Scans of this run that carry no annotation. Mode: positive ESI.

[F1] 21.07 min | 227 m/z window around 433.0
(55.0546 | 100)
(57.0702 | 21)
(62.9820 | 9)
(67.0544 | 8)
(69.0701 | 10)
(71.0857 | 7)
(81.0773 | 10)
(82.0727 | 13)
(83.0567 | 10)
(83.0931 | 32)
(95.0900 | 8)
(98.9877 | 40)
(100.0792 | 10)
(100.1156 | 82)
(101.1179 | 6)
(107.0505 | 73)
(108.0538 | 6)
(111.0442 | 14)
(149.0599 | 36)
(163.1118 | 10)
(167.0705 | 26)
(182.1542 | 19)
(210.1491 | 25)
(213.1781 | 7)
(227.1756 | 10)
(343.3070 | 10)
(419.3523 | 21)
(420.3555 | 6)

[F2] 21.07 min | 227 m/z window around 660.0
(55.0546 | 20)
(57.0702 | 23)
(62.9820 | 8)
(67.0545 | 10)
(69.0701 | 12)
(71.0857 | 9)
(81.0774 | 13)
(83.0932 | 22)
(95.0900 | 14)
(100.1156 | 100)
(101.1179 | 6)
(107.0505 | 39)
(109.1014 | 7)
(111.0442 | 12)
(128.0708 | 12)
(128.9537 | 11)
(139.0868 | 7)
(149.0600 | 17)
(163.1119 | 7)
(167.0706 | 22)
(182.1543 | 49)
(209.1652 | 23)
(210.1492 | 31)
(226.1918 | 6)
(419.3524 | 19)
(553.4598 | 44)
(554.4634 | 17)
(565.4832 | 12)

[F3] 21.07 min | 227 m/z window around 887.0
(71.0857 | 3)
(73.0470 | 7)
(81.0774 | 6)
(83.0932 | 5)
(91.0627 | 13)
(95.0900 | 8)
(97.1047 | 3)
(109.1015 | 6)
(128.9538 | 14)
(142.9671 | 3)
(149.0453 | 3)
(164.9211 | 5)
(164.9305 | 4)
(167.0558 | 12)
(167.9801 | 4)
(181.0715 | 4)
(184.0738 | 6)
(198.9747 | 4)
(223.0642 | 3)
(225.0434 | 9)
(237.0797 | 100)
(238.0801 | 19)
(239.0772 | 10)
(239.0955 | 8)
(249.1578 | 6)
(285.0102 | 5)
(299.0623 | 12)
(359.0290 | 6)

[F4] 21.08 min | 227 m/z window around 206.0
(51.0234 | 4)
(53.0390 | 5)
(55.0546 | 19)
(57.0703 | 5)
(59.0495 | 7)
(59.0607 | 3)
(62.9820 | 23)
(65.0388 | 4)
(67.0545 | 4)
(69.0701 | 5)
(78.9993 | 30)
(79.0591 | 6)
(81.0774 | 5)
(83.0932 | 9)
(91.0596 | 7)
(95.0536 | 12)
(95.0900 | 3)
(98.9877 | 13)
(100.0793 | 4)
(100.1156 | 100)
(101.1179 | 7)
(105.0349 | 3)
(105.0461 | 4)
(107.0505 | 17)
(111.0207 | 4)
(149.0236 | 5)
(149.0600 | 5)
(181.0862 | 6)

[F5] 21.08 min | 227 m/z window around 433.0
(55.0546 | 100)
(57.0702 | 21)
(62.9820 | 9)
(67.0545 | 8)
(69.0701 | 7)
(71.0857 | 7)
(81.0774 | 9)
(82.0727 | 12)
(83.0568 | 10)
(83.0932 | 30)
(95.0900 | 7)
(98.9877 | 37)
(100.0793 | 10)
(100.1156 | 84)
(101.1179 | 6)
(107.0505 | 70)
(111.0442 | 14)
(149.0600 | 32)
(163.1119 | 8)
(167.0706 | 22)
(182.1543 | 18)
(210.1492 | 22)
(213.1782 | 7)
(227.1757 | 8)
(242.1755 | 5)
(343.3073 | 10)
(419.3524 | 16)
(423.2473 | 6)

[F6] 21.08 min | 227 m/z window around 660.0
(55.0546 | 20)
(57.0702 | 26)
(62.9820 | 9)
(67.0545 | 11)
(69.0701 | 13)
(71.0857 | 11)
(81.0774 | 14)
(83.0932 | 23)
(95.0900 | 15)
(100.1156 | 100)
(101.1179 | 7)
(107.0506 | 36)
(109.1014 | 7)
(111.0443 | 12)
(128.0708 | 11)
(128.9537 | 10)
(139.0868 | 8)
(149.0600 | 15)
(163.1119 | 7)
(167.0706 | 19)
(182.1543 | 50)
(183.1577 | 6)
(209.1652 | 22)
(210.1492 | 34)
(419.3524 | 16)
(553.4599 | 40)
(554.4631 | 15)
(565.4832 | 13)

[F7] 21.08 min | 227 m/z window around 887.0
(73.0470 | 6)
(81.0774 | 6)
(83.0932 | 4)
(91.0627 | 11)
(95.0901 | 7)
(97.1047 | 3)
(109.1015 | 5)
(128.9538 | 11)
(142.9671 | 3)
(149.0453 | 3)
(164.9210 | 4)
(164.9305 | 3)
(167.0558 | 10)
(167.9801 | 3)
(181.0715 | 4)
(184.0739 | 5)
(198.9748 | 3)
(223.0642 | 4)
(225.0434 | 7)
(237.0798 | 100)
(238.0803 | 19)
(239.0771 | 9)
(239.0954 | 7)
(249.1579 | 5)
(285.0103 | 4)
(299.0623 | 10)
(311.0986 | 3)
(359.0291 | 5)

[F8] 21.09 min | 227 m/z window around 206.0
(51.0234 | 4)
(53.0390 | 6)
(55.0546 | 20)
(57.0702 | 5)
(59.0495 | 6)
(62.9820 | 23)
(65.0388 | 5)
(67.0545 | 5)
(69.0701 | 4)
(78.9993 | 29)
(79.0591 | 7)
(81.0774 | 5)
(83.0932 | 9)
(91.0596 | 7)
(93.0742 | 3)
(95.0536 | 11)
(95.0900 | 4)
(98.9877 | 14)
(100.0793 | 3)
(100.1156 | 100)
(101.1180 | 6)
(105.0462 | 3)
(107.0506 | 17)
(111.0207 | 5)
(142.9670 | 3)
(149.0237 | 5)
(149.0600 | 5)
(181.0861 | 5)

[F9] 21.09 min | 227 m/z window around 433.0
(55.0546 | 100)
(57.0702 | 19)
(62.9820 | 9)
(67.0544 | 9)
(69.0701 | 8)
(71.0857 | 7)
(81.0773 | 9)
(82.0727 | 13)
(83.0568 | 11)
(83.0932 | 32)
(95.0900 | 8)
(98.0999 | 6)
(98.9877 | 39)
(100.0792 | 11)
(100.1156 | 89)
(101.1179 | 6)
(107.0505 | 71)
(108.0539 | 5)
(110.0602 | 5)
(111.0442 | 14)
(149.0599 | 31)
(163.1119 | 9)
(167.0705 | 23)
(182.1542 | 18)
(210.1491 | 23)
(227.1757 | 10)
(343.3069 | 10)
(419.3524 | 18)

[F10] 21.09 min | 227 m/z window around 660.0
(55.0546 | 21)
(57.0702 | 25)
(62.9820 | 8)
(67.0544 | 11)
(69.0701 | 13)
(71.0857 | 12)
(81.0774 | 14)
(83.0932 | 22)
(95.0900 | 15)
(100.1156 | 100)
(101.1179 | 6)
(107.0505 | 35)
(109.1014 | 8)
(111.0442 | 12)
(128.0708 | 12)
(128.9536 | 9)
(139.0868 | 7)
(149.0600 | 14)
(167.0705 | 16)
(182.1543 | 47)
(183.1577 | 6)
(209.1651 | 21)
(210.1492 | 33)
(226.1916 | 6)
(419.3524 | 14)
(553.4597 | 34)
(554.4632 | 13)
(565.4830 | 13)

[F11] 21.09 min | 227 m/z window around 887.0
(71.0857 | 2)
(73.0470 | 6)
(81.0774 | 5)
(83.0932 | 4)
(91.0627 | 10)
(95.0900 | 6)
(97.1047 | 3)
(109.1014 | 5)
(128.9537 | 10)
(142.9671 | 2)
(149.0452 | 3)
(164.9211 | 4)
(164.9305 | 3)
(167.0557 | 9)
(167.9800 | 4)
(181.0714 | 4)
(184.0737 | 4)
(223.0641 | 3)
(225.0433 | 7)
(237.0796 | 100)
(238.0801 | 19)
(239.0771 | 10)
(239.0955 | 6)
(249.1577 | 4)
(285.0101 | 3)
(299.0621 | 8)
(311.0984 | 3)
(359.0289 | 4)

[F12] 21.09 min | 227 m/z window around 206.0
(51.0234 | 4)
(53.0390 | 6)
(55.0546 | 19)
(57.0702 | 5)
(59.0495 | 7)
(59.0608 | 4)
(62.9820 | 23)
(65.0388 | 5)
(67.0545 | 5)
(69.0701 | 4)
(78.9993 | 29)
(79.0591 | 6)
(81.0774 | 4)
(83.0932 | 8)
(91.0596 | 7)
(95.0536 | 12)
(95.0900 | 4)
(98.9877 | 16)
(100.0792 | 4)
(100.1156 | 100)
(101.1179 | 7)
(105.0461 | 4)
(107.0505 | 15)
(111.0207 | 5)
(142.9671 | 3)
(149.0236 | 6)
(149.0600 | 4)
(181.0862 | 5)

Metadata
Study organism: Air samples (PM2.5)
Instrument: Q Exactive HF-X
Preparation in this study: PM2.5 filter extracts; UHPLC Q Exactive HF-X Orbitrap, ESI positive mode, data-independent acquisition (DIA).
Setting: ambient air, Maldives
Method: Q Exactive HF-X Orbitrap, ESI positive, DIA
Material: PM2.5 air sample
Data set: MCOH LC-Orbitrap HRMS ESI+ POC Dataset
